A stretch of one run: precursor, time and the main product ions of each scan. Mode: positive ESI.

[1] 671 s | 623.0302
{331.953, 30.4}, {393.969, 34.7}, {413.978, 31.2}, {415.974, 25.6}, {455.988, 27.1}, {475.993, 29.7}, {477.989, 47.9}, {540.006, 87.5}, {558.018, 26.0}, {623.030, 100.0}

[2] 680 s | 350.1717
{115.038, 4.2}, {123.116, 8.4}, {124.111, 46.8}, {125.114, 4.2}, {136.052, 100.0}, {137.054, 5.3}, {138.049, 24.4}, {162.068, 5.4}, {256.154, 7.8}, {350.173, 39.8}

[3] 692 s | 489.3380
{89.059, 10.5}, {133.085, 5.7}, {144.076, 4.2}, {166.090, 4.0}, {188.103, 3.6}, {489.339, 100.0}

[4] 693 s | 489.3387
{89.059, 11.8}, {133.086, 5.3}, {144.076, 4.1}, {166.089, 4.8}, {177.112, 3.9}, {188.103, 3.7}, {210.117, 3.5}, {232.128, 5.2}, {489.339, 100.0}

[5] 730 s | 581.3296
{89.059, 10.0}, {105.069, 100.0}, {106.073, 7.6}, {133.085, 9.0}, {225.127, 3.9}, {529.298, 10.1}, {529.797, 5.8}

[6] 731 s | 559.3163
{89.060, 8.1}, {105.069, 100.0}, {106.073, 13.9}, {133.086, 3.9}, {147.081, 4.8}, {507.284, 7.2}

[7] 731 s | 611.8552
{89.059, 13.0}, {105.069, 100.0}, {106.072, 3.7}, {121.064, 4.9}, {133.086, 11.7}, {147.080, 3.7}, {177.113, 4.3}, {221.139, 7.4}, {225.126, 3.9}, {611.854, 37.6}

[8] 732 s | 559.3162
{89.059, 11.2}, {105.069, 100.0}, {106.073, 10.3}, {121.064, 2.2}, {133.085, 4.9}, {177.112, 3.1}, {210.116, 2.6}, {225.127, 5.7}, {507.283, 3.0}

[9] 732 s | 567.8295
{89.059, 9.0}, {105.069, 100.0}, {106.073, 7.1}, {121.065, 4.3}, {133.086, 8.3}, {147.080, 3.3}, {177.112, 4.0}, {221.138, 5.1}, {225.126, 4.2}, {567.828, 24.1}

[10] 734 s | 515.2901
{89.060, 6.8}, {105.070, 100.0}, {106.073, 9.8}, {133.086, 3.5}

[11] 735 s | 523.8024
{86.060, 4.1}, {89.059, 8.6}, {105.069, 100.0}, {106.073, 9.0}, {121.065, 4.4}, {133.087, 5.4}

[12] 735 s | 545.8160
{89.060, 8.1}, {105.069, 100.0}, {106.073, 8.3}, {113.096, 5.2}, {133.086, 4.0}, {545.816, 16.5}

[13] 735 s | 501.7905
{89.060, 6.3}, {105.070, 100.0}, {106.073, 8.4}, {177.112, 5.1}

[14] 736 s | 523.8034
{86.060, 4.2}, {105.069, 100.0}, {106.072, 6.8}, {119.049, 5.1}

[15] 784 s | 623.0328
{289.944, 16.9}, {393.971, 35.0}, {413.977, 20.4}, {415.973, 20.8}, {455.988, 24.0}, {475.995, 25.6}, {477.989, 40.3}, {540.007, 72.7}, {558.020, 22.6}, {623.032, 100.0}

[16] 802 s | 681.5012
{81.018, 33.4}, {150.088, 13.4}, {165.112, 57.5}, {166.117, 11.6}, {180.099, 11.8}, {194.115, 100.0}, {195.118, 10.7}, {210.110, 16.3}, {352.245, 61.6}, {353.249, 14.1}

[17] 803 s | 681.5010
{81.018, 34.4}, {150.089, 14.6}, {165.112, 66.7}, {180.099, 11.4}, {194.115, 100.0}, {195.118, 12.7}, {210.110, 20.6}, {306.240, 12.5}, {352.245, 57.0}, {353.249, 12.4}

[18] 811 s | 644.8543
{89.060, 6.6}, {105.070, 67.5}, {106.072, 7.0}, {133.086, 7.1}, {644.853, 100.0}

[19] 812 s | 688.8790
{89.059, 6.2}, {105.070, 39.2}, {688.880, 100.0}

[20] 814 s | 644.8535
{89.059, 6.3}, {105.070, 56.9}, {106.073, 5.9}, {133.085, 6.3}, {644.852, 100.0}

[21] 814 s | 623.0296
{89.060, 13.5}, {105.069, 100.0}, {106.073, 9.8}, {133.086, 9.4}, {540.005, 21.2}, {623.032, 38.6}

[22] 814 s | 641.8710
{89.059, 9.5}, {105.069, 100.0}, {106.073, 7.3}, {133.085, 6.9}, {641.874, 19.5}

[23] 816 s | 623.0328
{89.060, 11.9}, {105.070, 100.0}, {133.086, 9.8}, {540.003, 14.0}, {623.032, 44.3}

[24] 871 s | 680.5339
{231.143, 3.4}, {350.258, 16.5}, {350.759, 7.1}, {351.262, 3.6}, {353.266, 100.0}, {354.269, 12.9}, {515.395, 8.8}, {515.897, 5.8}

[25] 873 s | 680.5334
{231.143, 3.4}, {350.258, 14.8}, {350.760, 6.5}, {351.264, 2.7}, {353.266, 100.0}, {354.270, 12.7}, {515.395, 8.8}, {515.897, 6.3}

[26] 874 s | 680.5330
{231.143, 3.0}, {350.258, 14.8}, {350.760, 6.6}, {351.262, 2.5}, {353.266, 100.0}, {354.270, 12.9}, {515.394, 8.1}, {515.896, 5.2}, {516.397, 2.1}

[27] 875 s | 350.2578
{98.984, 100.0}, {112.029, 10.0}, {131.002, 17.3}, {231.143, 8.1}, {239.237, 7.5}, {295.194, 10.9}, {313.205, 8.7}, {313.273, 12.2}, {350.257, 44.0}

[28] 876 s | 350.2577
{95.085, 9.4}, {98.984, 100.0}, {112.028, 10.7}, {131.002, 20.6}, {295.194, 13.1}, {313.273, 10.3}, {350.256, 51.8}

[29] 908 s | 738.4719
{89.060, 7.1}, {133.086, 3.7}, {177.112, 3.0}, {735.992, 10.5}, {736.497, 9.7}, {738.472, 100.0}

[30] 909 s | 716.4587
{89.060, 7.2}, {133.086, 8.9}, {177.112, 3.6}, {243.153, 3.5}, {713.975, 7.1}, {714.481, 7.6}, {716.458, 100.0}

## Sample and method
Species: Burkholderia cenocepacia
MS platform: impact II
Strain: J2315
Medium: M9 minimal medium
Method: positive mode, impact II
Extract: ethyl acetate
Genotype: wild type
Dataset: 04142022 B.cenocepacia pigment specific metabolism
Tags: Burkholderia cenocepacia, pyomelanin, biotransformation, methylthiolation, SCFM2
